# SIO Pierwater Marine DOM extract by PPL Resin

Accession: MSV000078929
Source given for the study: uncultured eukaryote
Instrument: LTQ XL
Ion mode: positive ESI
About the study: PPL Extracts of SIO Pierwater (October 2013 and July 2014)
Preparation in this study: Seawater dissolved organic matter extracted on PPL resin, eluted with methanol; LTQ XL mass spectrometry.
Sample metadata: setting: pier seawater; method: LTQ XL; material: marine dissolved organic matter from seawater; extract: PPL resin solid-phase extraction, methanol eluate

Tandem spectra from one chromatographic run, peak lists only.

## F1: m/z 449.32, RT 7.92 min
361.3005: 15
375.1375: 19
387.3923: 16
389.2330: 35
405.3554: 37
413.2458: 9
417.2480: 100
421.2765: 8
431.2496: 68
432.2606: 9

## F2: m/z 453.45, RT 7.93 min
379.3186: 18
391.3293: 9
393.3571: 31
394.3794: 13
409.2971: 21
421.2492: 63
422.2551: 28
425.3386: 10
435.3411: 100
436.3056: 25

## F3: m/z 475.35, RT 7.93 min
362.4010: 17
387.1279: 9
401.3253: 10
413.3055: 11
415.1901: 21
431.2101: 39
439.3327: 9
443.2458: 78
457.3650: 100
458.4162: 13

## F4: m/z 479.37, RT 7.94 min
391.3617: 9
403.3090: 9
405.3368: 14
417.3744: 12
419.3315: 29
435.2908: 30
447.2435: 100
448.2686: 18
461.2971: 65
462.3872: 15

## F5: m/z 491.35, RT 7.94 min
403.3572: 12
415.2682: 12
417.2656: 18
429.3079: 13
431.3004: 29
447.2543: 38
455.3521: 13
459.2819: 100
463.3008: 9
473.2933: 69

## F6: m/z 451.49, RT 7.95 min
375.2019: 10
377.3356: 15
389.3238: 13
391.2782: 33
407.2963: 31
415.2966: 10
419.2349: 100
420.2367: 30
433.2438: 66
434.2583: 26

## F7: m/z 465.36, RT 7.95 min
377.2092: 10
389.3026: 8
391.2154: 20
403.2700: 16
405.2633: 31
415.2964: 7
421.2303: 36
429.3434: 8
433.3015: 100
447.2506: 57

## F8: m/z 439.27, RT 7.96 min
351.2574: 7
365.2777: 14
377.2856: 10
379.1665: 29
389.1975: 8
395.2104: 16
403.3403: 7
407.1813: 100
421.2528: 60
422.3311: 7

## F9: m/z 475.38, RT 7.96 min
362.3565: 21
387.2379: 10
401.2262: 14
413.2957: 12
415.2197: 31
431.4464: 32
439.3187: 13
443.3041: 92
457.3774: 100
458.4305: 21

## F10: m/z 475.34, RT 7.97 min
362.3340: 24
387.3659: 9
401.2555: 11
413.3613: 14
415.2034: 15
431.3448: 35
439.4329: 11
443.2855: 80
457.3537: 100
458.4093: 12

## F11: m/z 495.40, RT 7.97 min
391.3109: 7
419.3534: 7
421.2054: 24
433.3132: 12
435.2966: 34
449.2431: 8
451.3673: 27
459.3157: 9
463.2599: 100
477.2871: 60

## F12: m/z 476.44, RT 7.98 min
402.2837: 13
416.3426: 13
417.3803: 20
432.3066: 21
433.3542: 18
440.2815: 12
444.2419: 88
445.2968: 36
458.2993: 100
459.3159: 43
